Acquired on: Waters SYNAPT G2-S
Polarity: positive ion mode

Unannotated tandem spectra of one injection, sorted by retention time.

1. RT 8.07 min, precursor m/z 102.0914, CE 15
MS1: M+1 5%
**50-100%** 102.089 / 102.282

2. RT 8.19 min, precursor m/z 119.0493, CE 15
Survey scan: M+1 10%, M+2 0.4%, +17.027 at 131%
**50-100%** 102.090
**10-50%** 119.050

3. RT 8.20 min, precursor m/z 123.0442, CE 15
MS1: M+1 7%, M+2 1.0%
**50-100%** 107.758

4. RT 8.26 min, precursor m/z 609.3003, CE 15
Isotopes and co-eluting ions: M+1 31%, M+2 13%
**50-100%** 609.300
**10-50%** 180.102
**0-10%** 138.090 / 147.065 / 181.106 / 182.814 / 236.139 / 266.997 / 267.005 / 267.995 / 268.003 / 281.046 / 295.140 / 303.170 / 327.342 / 355.067 / 553.440 / 576.797

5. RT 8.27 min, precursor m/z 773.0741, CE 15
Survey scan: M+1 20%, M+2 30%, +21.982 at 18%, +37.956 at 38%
**50-100%** 148.004 / 273.018
**10-50%** 398.032 / 523.043
**0-10%** 149.005 / 150.000 / 274.021 / 275.009 / 275.018 / 399.032 / 399.043 / 400.026 / 400.037 / 524.049 / 525.044

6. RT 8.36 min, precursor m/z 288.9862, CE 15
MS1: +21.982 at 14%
**50-100%** 163.969
**10-50%** 151.076 / 273.146
**0-10%** 100.005 / 136.089 / 147.046 / 148.088 / 151.079 / 164.972 / 165.067 / 165.967 / 169.134 / 176.089 / 181.979 / 203.092 / 232.133 / 258.136 / 288.985

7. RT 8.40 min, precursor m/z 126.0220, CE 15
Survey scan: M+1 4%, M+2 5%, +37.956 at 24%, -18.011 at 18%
**50-100%** 101.854 / 104.057 / 121.843 / 126.020
**10-50%** 117.978

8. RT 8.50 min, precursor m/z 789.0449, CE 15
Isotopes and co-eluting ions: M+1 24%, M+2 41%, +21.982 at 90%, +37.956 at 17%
**50-100%** 163.978 / 288.983 / 413.996
**10-50%** 288.995 / 290.988 / 414.005 / 415.006 / 415.994 / 539.013
**0-10%** 165.975 / 184.073 / 289.981 / 399.149 / 416.008 / 539.028 / 541.023 / 669.257 / 670.268

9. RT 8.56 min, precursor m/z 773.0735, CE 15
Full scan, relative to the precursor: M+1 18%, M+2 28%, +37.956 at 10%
**50-100%** 148.004 / 273.018
**10-50%** 398.031 / 523.046
**0-10%** 149.006 / 150.000 / 274.020 / 275.014 / 399.032 / 400.027 / 472.147 / 474.162 / 524.049 / 525.041

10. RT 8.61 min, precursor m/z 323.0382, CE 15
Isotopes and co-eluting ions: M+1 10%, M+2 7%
**50-100%** 110.072 / 130.086 / 148.075 / 150.060 / 190.079 / 218.119 / 222.078 / 323.040
**10-50%** 112.039 / 150.982 / 175.064 / 195.031 / 229.154 / 238.112 / 239.078 / 250.913 / 275.325 / 305.118

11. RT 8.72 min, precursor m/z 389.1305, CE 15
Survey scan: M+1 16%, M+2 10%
**50-100%** 120.079 / 128.110 / 141.069 / 149.022 / 160.075 / 162.020 / 196.109 / 305.185 / 331.077
**10-50%** 110.060 / 142.016 / 148.063 / 216.961 / 230.058 / 231.215 / 254.116 / 273.002 / 371.183

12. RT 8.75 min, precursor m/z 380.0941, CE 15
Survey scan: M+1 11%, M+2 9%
**50-100%** 380.094
**10-50%** 110.072 / 183.077 / 195.087 / 260.053 / 293.158 / 365.143
**0-10%** 105.117 / 130.066 / 143.035 / 187.962 / 207.962 / 237.135 / 266.110 / 269.073 / 290.339 / 319.171 / 327.157

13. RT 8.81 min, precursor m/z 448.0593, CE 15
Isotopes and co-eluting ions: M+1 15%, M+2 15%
**50-100%** 448.059
**0-10%** 120.081 / 124.012 / 125.049 / 131.087 / 146.098 / 148.113 / 158.091 / 164.869 / 175.117 / 185.098 / 192.099 / 192.105 / 251.135 / 251.142 / 271.056 / 277.006 / 314.114

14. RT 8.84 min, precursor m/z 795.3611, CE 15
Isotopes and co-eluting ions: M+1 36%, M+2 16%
**50-100%** 795.361
**10-50%** 778.335
**0-10%** 635.304 / 635.319 / 636.316 / 663.298 / 663.316 / 664.304 / 680.331 / 681.320 / 681.334 / 682.319 / 682.335 / 683.327 / 706.346 / 707.353 / 779.339 / 780.337

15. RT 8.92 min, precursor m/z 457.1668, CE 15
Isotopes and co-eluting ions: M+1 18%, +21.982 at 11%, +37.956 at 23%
**50-100%** 184.090
**10-50%** 127.033 / 185.097 / 186.106 / 230.096 / 310.115 / 326.110
**0-10%** 100.022 / 113.108 / 125.017 / 126.024 / 143.027 / 187.108 / 199.114 / 231.098 / 311.117 / 327.114 / 339.021

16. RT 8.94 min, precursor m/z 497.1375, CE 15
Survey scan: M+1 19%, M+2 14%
**50-100%** 268.052
**10-50%** 130.050 / 164.989 / 180.983 / 186.106 / 270.048
**0-10%** 127.033 / 148.040 / 165.990 / 166.985 / 172.061 / 194.015 / 208.977 / 209.038 / 224.061 / 229.064 / 269.054 / 306.990

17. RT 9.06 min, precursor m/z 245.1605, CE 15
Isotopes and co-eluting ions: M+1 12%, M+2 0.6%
**50-100%** 113.107 / 184.090
**10-50%** 125.017 / 158.084
**0-10%** 100.076 / 115.088 / 116.070 / 126.118 / 127.086 / 130.052 / 136.062 / 158.077 / 158.128 / 162.088 / 173.094 / 186.084 / 203.148 / 207.032

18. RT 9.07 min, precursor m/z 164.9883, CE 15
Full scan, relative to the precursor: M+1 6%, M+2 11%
**50-100%** 111.054 / 115.051 / 122.096 / 123.057 / 124.016 / 151.056
**10-50%** 106.129 / 120.080 / 125.081

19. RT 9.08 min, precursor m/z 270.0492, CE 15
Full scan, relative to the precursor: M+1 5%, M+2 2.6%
**50-100%** 117.056 / 137.067 / 138.022 / 139.034 / 152.073 / 163.075 / 168.030 / 184.090 / 201.115 / 214.115 / 215.146 / 253.158
**10-50%** 108.011 / 141.101 / 164.041 / 194.016 / 197.133 / 202.095

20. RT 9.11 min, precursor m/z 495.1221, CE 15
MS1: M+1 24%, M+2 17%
**50-100%** 207.022 / 268.050 / 304.992 / 320.988 / 392.060 / 408.051
**10-50%** 164.985 / 164.989 / 180.982 / 184.073 / 186.104 / 223.051 / 224.061 / 322.981 / 376.982 / 408.062 / 409.053 / 410.056

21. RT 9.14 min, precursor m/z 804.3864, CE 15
**50-100%** 184.073 / 754.855 / 804.391
**10-50%** 126.055 / 176.876 / 324.150 / 506.274 / 612.531 / 658.719 / 706.333 / 725.224 / 729.871 / 755.355 / 755.852 / 756.360 / 756.376 / 778.017 / 780.542

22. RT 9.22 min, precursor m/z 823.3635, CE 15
**50-100%** 176.874
**10-50%** 275.952 / 351.826 / 363.984 / 476.067 / 477.050 / 499.151 / 623.628 / 661.203 / 706.131 / 751.309 / 763.456 / 765.470 / 765.492 / 804.328 / 810.300 / 821.320 / 823.371

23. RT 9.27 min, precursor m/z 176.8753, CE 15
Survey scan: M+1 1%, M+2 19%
**50-100%** 159.117 / 176.877
**10-50%** 159.016 / 161.072

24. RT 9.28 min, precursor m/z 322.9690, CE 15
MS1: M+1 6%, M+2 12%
**50-100%** 230.920
**10-50%** 186.221 / 241.990 / 322.968
**0-10%** 110.072 / 125.109 / 130.049 / 148.096 / 154.068 / 163.030 / 163.967 / 196.847 / 231.925 / 232.920 / 241.979 / 244.164 / 248.991 / 290.015

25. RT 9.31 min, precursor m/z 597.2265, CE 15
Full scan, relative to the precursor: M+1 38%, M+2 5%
**50-100%** 176.876
**10-50%** 178.870
**0-10%** 121.105 / 142.815 / 178.877 / 204.872 / 212.855 / 232.071 / 302.784 / 312.246 / 334.918 / 340.262 / 443.142 / 502.080 / 518.252 / 535.160 / 545.285 / 578.252

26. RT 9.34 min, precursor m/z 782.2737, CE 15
**50-100%** 176.875 / 782.278
**10-50%** 178.872
**0-10%** 174.898 / 360.072 / 428.122 / 435.003 / 435.013 / 452.695 / 463.667 / 464.740 / 465.241 / 524.764 / 590.615 / 604.603 / 737.281 / 745.679 / 763.215

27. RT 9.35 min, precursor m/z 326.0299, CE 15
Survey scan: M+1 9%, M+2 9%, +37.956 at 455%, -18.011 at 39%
**50-100%** 119.047 / 130.049 / 132.883 / 138.054 / 142.075 / 155.082 / 161.069 / 181.092 / 186.224 / 192.974 / 194.096 / 219.881 / 241.993 / 257.183 / 263.159 / 290.005 / 292.010 / 300.011

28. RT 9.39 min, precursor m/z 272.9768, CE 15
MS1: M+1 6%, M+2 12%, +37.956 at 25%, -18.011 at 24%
**50-100%** 136.942 / 201.130
**10-50%** 106.015 / 106.047 / 106.109 / 113.872 / 122.064 / 136.047 / 145.008 / 147.918 / 165.070 / 176.934 / 194.793 / 200.849 / 202.106 / 209.205 / 240.221 / 271.193

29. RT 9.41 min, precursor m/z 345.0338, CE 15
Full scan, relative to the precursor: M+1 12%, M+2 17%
**50-100%** 136.061 / 345.033
**10-50%** 109.100 / 121.919 / 126.021 / 132.884 / 132.887 / 135.934 / 160.878 / 169.059 / 173.097 / 190.889 / 191.087 / 219.141 / 254.246 / 259.917 / 277.142 / 298.306

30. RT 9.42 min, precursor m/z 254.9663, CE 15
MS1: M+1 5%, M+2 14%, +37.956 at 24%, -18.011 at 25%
**50-100%** 110.070 / 127.048 / 239.178

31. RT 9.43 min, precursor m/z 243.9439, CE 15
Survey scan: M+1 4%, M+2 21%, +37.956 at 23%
**50-100%** 110.072 / 111.072 / 138.059 / 184.089
**10-50%** 106.968 / 135.119 / 191.000 / 198.984 / 229.078

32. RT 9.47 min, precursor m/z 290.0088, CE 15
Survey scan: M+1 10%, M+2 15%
**50-100%** 128.018 / 138.024 / 139.023 / 140.018 / 169.034 / 170.033 / 195.976
**10-50%** 136.081 / 150.024 / 169.042 / 170.026 / 180.030 / 200.884 / 205.037 / 236.046 / 254.056 / 259.984 / 260.753

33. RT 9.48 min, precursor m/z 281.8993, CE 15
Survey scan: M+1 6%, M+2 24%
**50-100%** 196.847
**10-50%** 106.139 / 110.909 / 111.071 / 129.055 / 198.841 / 198.847 / 207.027 / 222.933
**0-10%** 123.076 / 134.033 / 197.133 / 201.131 / 227.064 / 227.193 / 227.237 / 248.992 / 256.710

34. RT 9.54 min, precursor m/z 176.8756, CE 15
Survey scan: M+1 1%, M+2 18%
**50-100%** 176.877
**10-50%** 137.048 / 163.031 / 164.003 / 176.873

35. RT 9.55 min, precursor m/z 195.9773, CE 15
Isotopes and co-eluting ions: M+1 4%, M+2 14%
**50-100%** 107.231

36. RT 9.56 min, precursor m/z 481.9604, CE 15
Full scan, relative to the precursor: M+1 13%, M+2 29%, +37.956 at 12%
**50-100%** 481.960
**0-10%** 159.117 / 176.873 / 176.877 / 178.875 / 212.922 / 257.956 / 286.924 / 343.977 / 356.077 / 362.932 / 367.254 / 375.856 / 386.091 / 387.973 / 388.968 / 389.968 / 439.181

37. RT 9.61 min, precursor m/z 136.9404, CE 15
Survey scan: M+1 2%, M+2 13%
**50-100%** 137.046

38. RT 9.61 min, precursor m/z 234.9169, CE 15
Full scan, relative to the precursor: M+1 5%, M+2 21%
**50-100%** 151.195 / 208.083
**10-50%** 130.564 / 155.362 / 188.142

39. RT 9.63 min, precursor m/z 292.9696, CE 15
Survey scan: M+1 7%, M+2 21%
**50-100%** 165.967
**10-50%** 166.010 / 167.974 / 178.963 / 212.968 / 239.182

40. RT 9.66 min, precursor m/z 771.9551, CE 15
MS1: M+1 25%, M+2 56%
**50-100%** 165.967
**10-50%** 176.875 / 292.969 / 419.973
**0-10%** 166.970 / 167.966 / 178.873 / 195.977 / 293.976 / 294.966 / 390.943 / 421.968 / 421.976 / 452.695 / 506.713 / 546.971 / 590.611 / 592.605

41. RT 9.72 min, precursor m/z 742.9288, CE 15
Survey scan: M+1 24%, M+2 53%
**50-100%** 176.876
**10-50%** 178.875 / 452.697
**0-10%** 160.881 / 165.965 / 180.871 / 190.891 / 195.975 / 250.914 / 252.913 / 314.788 / 322.894 / 454.700 / 550.670 / 582.961 / 590.606 / 590.616 / 592.606

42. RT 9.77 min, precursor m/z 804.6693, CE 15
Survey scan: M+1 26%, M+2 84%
**50-100%** 176.875
**10-50%** 178.874 / 314.786 / 412.763
**0-10%** 316.786 / 370.748 / 370.756 / 413.768 / 414.763 / 452.697 / 454.697 / 468.723 / 468.733 / 510.740 / 512.743 / 550.669 / 590.616 / 608.728

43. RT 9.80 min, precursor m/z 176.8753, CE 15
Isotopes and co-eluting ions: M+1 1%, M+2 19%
**50-100%** 176.875
**10-50%** 119.006 / 119.948 / 126.142 / 130.096 / 146.910 / 152.056 / 173.190
**0-10%** 108.977 / 110.997 / 122.058 / 124.854 / 132.958 / 139.948 / 142.129 / 142.152 / 152.863 / 169.871

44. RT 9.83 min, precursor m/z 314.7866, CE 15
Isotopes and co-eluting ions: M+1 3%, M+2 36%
**50-100%** 176.875
**10-50%** 178.874
**0-10%** 159.956 / 176.982 / 177.882 / 180.872 / 228.137

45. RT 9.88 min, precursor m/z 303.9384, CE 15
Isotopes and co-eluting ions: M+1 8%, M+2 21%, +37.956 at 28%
**50-100%** 212.236
**10-50%** 120.994 / 144.083 / 157.801 / 213.238 / 213.245 / 225.763 / 243.923 / 247.089 / 254.881
**0-10%** 123.054 / 142.032 / 173.865 / 225.953 / 267.011 / 277.153 / 288.208 / 294.004

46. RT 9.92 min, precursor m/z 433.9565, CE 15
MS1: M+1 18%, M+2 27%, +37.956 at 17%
**50-100%** 176.874 / 433.956
**10-50%** 136.077 / 148.074 / 152.189 / 174.900 / 175.951 / 184.077 / 195.079 / 213.147 / 231.196 / 243.914 / 244.970 / 278.107 / 299.152 / 374.180 / 400.988 / 404.196

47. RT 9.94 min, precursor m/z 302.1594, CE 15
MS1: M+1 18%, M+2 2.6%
**50-100%** 212.238
**10-50%** 105.872 / 113.062 / 144.099 / 197.079 / 213.240 / 302.159
**0-10%** 107.099 / 113.058 / 144.105 / 151.074 / 153.109 / 199.112 / 199.949 / 200.069 / 250.194 / 257.052 / 274.151

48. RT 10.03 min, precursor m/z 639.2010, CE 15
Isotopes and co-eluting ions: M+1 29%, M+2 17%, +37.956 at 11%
**50-100%** 541.224
**10-50%** 122.072 / 184.097 / 263.096 / 412.143 / 429.171 / 439.151 / 485.163 / 542.222 / 542.237 / 639.194 / 639.208
**0-10%** 167.092 / 249.139 / 283.265 / 358.137 / 413.145 / 523.217

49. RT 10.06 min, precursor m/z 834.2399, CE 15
**50-100%** 331.167 / 355.067 / 356.070 / 357.070
**10-50%** 147.066 / 221.081 / 221.088 / 222.083 / 266.995 / 267.001 / 281.047 / 282.051 / 283.052 / 341.010 / 342.020 / 400.980 / 415.034 / 834.238

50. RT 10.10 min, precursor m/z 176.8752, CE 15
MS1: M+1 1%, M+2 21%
**50-100%** 136.078
**10-50%** 120.083 / 135.092 / 162.080 / 162.090

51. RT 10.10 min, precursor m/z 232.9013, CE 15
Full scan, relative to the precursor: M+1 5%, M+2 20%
**50-100%** 106.067 / 110.094 / 111.044 / 125.050 / 125.070 / 178.041 / 193.013
**10-50%** 112.036 / 122.070 / 126.053 / 154.087 / 161.068 / 161.093

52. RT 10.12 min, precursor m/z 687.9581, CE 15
**50-100%** 687.952 / 687.965
**10-50%** 120.081 / 129.104 / 149.938 / 172.111 / 176.873 / 207.112 / 208.972 / 209.028 / 222.995 / 320.954 / 343.012 / 444.968 / 468.904 / 643.231 / 647.367 / 685.487

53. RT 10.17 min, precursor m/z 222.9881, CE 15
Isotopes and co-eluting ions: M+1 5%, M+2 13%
**50-100%** 132.070 / 133.076 / 153.128 / 163.084 / 168.148 / 190.115 / 192.097
**10-50%** 122.071 / 123.055 / 124.007 / 148.078 / 163.106 / 176.071 / 206.077 / 207.038 / 207.151

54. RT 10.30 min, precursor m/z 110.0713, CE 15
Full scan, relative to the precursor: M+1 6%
**50-100%** 110.071
**10-50%** 100.252

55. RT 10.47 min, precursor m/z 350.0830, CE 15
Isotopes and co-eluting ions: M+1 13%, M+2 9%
**50-100%** 136.063 / 137.066
**10-50%** 134.060 / 213.142
**0-10%** 112.088 / 119.049 / 120.040 / 126.024 / 132.019 / 133.032 / 137.059 / 137.072 / 147.053 / 174.111 / 188.073 / 200.097 / 290.132 / 292.170

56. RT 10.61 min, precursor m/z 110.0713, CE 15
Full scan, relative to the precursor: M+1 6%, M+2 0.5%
**50-100%** 110.072

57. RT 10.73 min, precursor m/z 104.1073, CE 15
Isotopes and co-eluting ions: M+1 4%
**50-100%** 104.105

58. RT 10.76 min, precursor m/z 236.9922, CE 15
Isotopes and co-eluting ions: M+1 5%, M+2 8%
**50-100%** 125.000
**10-50%** 134.056 / 135.056 / 181.031 / 195.007
**0-10%** 121.076 / 130.066 / 136.114 / 140.071 / 147.114 / 148.090 / 151.125 / 176.149 / 180.133 / 194.096 / 195.077 / 207.086 / 225.111

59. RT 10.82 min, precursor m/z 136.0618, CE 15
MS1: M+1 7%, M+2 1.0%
**50-100%** 119.035 / 136.063
**10-50%** 110.056

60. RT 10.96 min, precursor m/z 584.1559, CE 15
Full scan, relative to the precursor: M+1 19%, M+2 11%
**50-100%** 110.072 / 129.104 / 136.061 / 136.076 / 213.122 / 250.094 / 466.137 / 486.232 / 526.258 / 533.212 / 557.281 / 560.164
**10-50%** 158.044 / 177.031 / 278.115 / 327.196 / 370.050 / 476.250

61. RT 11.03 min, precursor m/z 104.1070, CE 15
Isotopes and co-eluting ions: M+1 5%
**50-100%** 104.105

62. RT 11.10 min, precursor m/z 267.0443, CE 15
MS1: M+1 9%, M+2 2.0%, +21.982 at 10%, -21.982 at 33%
**50-100%** 104.993 / 131.980 / 144.929
**10-50%** 119.006 / 122.073 / 128.954 / 137.102 / 152.062 / 169.044 / 177.016 / 177.957 / 186.908 / 186.914 / 193.053 / 214.856 / 236.293 / 258.936 / 267.041

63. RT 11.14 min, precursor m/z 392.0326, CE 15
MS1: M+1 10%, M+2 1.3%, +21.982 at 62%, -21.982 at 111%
**50-100%** 124.937 / 290.085 / 374.022
**10-50%** 142.948 / 256.979 / 375.026 / 392.033
**0-10%** 128.954 / 158.042 / 180.025 / 238.971 / 272.074 / 272.081 / 291.085 / 291.093 / 376.029

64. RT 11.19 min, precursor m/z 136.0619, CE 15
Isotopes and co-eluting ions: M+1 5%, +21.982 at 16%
**50-100%** 119.034 / 136.064

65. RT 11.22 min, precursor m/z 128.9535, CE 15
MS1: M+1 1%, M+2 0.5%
**50-100%** 100.885 / 103.074 / 105.065 / 105.130 / 109.006 / 109.992 / 118.913 / 118.934 / 120.981
**10-50%** 109.057

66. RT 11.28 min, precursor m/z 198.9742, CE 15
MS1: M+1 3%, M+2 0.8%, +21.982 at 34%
**50-100%** 101.005 / 101.017 / 113.933 / 116.124 / 118.925 / 130.843 / 133.072 / 151.035 / 155.888 / 161.037 / 165.974 / 176.828 / 184.012 / 191.992 / 197.014
**10-50%** 100.865 / 139.886 / 195.149

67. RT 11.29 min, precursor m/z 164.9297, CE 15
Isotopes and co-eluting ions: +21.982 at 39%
**50-100%** 120.549
**10-50%** 120.138 / 133.554

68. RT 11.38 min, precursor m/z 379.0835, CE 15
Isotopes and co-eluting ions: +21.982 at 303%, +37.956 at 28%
**50-100%** 128.954 / 198.974 / 286.990
**10-50%** 203.052 / 340.881
**0-10%** 124.939 / 164.931 / 186.911 / 199.977 / 218.938 / 234.915 / 234.922 / 268.979 / 287.991 / 287.996 / 340.889 / 341.887 / 379.085

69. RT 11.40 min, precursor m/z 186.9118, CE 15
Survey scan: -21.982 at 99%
**50-100%** 130.091 / 145.140
**10-50%** 100.076 / 126.052 / 144.112 / 186.911

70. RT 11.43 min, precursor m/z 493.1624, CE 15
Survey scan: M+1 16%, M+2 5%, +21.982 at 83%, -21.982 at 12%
**50-100%** 305.084
**10-50%** 186.912 / 287.121 / 306.088 / 366.138 / 449.174
**0-10%** 128.955 / 164.929 / 193.057 / 204.084 / 211.069 / 245.062 / 269.110 / 335.092 / 347.096 / 350.830 / 431.163 / 450.177

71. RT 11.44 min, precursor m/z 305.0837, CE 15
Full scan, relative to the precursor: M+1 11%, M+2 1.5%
**50-100%** 186.914 / 212.237 / 213.245
**10-50%** 114.056 / 117.068 / 119.114 / 131.049 / 144.064 / 164.931 / 167.085 / 170.079 / 185.812 / 186.907 / 223.106 / 226.907 / 266.998 / 305.079 / 305.088

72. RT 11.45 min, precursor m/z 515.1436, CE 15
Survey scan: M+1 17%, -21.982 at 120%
**50-100%** 233.051
**10-50%** 158.018 / 215.041
**0-10%** 124.938 / 136.062 / 168.964 / 171.051 / 186.912 / 191.040 / 203.039 / 218.941 / 234.056 / 288.859 / 305.084 / 346.964 / 350.835 / 455.992 / 515.143

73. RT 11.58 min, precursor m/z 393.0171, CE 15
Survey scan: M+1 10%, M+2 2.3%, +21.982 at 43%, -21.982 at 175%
**50-100%** 142.949 / 181.010 / 256.980
**10-50%** 124.938 / 159.028 / 393.017
**0-10%** 137.023 / 141.943 / 160.029 / 182.007 / 182.014 / 196.958 / 238.964 / 238.971 / 257.984 / 291.069

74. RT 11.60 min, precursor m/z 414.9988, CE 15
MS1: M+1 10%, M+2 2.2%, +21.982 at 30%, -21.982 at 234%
**50-100%** 181.010
**10-50%** 164.930 / 313.052 / 414.997
**0-10%** 124.938 / 140.081 / 142.948 / 182.009 / 182.017 / 202.937 / 202.992 / 208.115 / 256.977 / 278.962 / 279.045 / 314.053 / 327.975
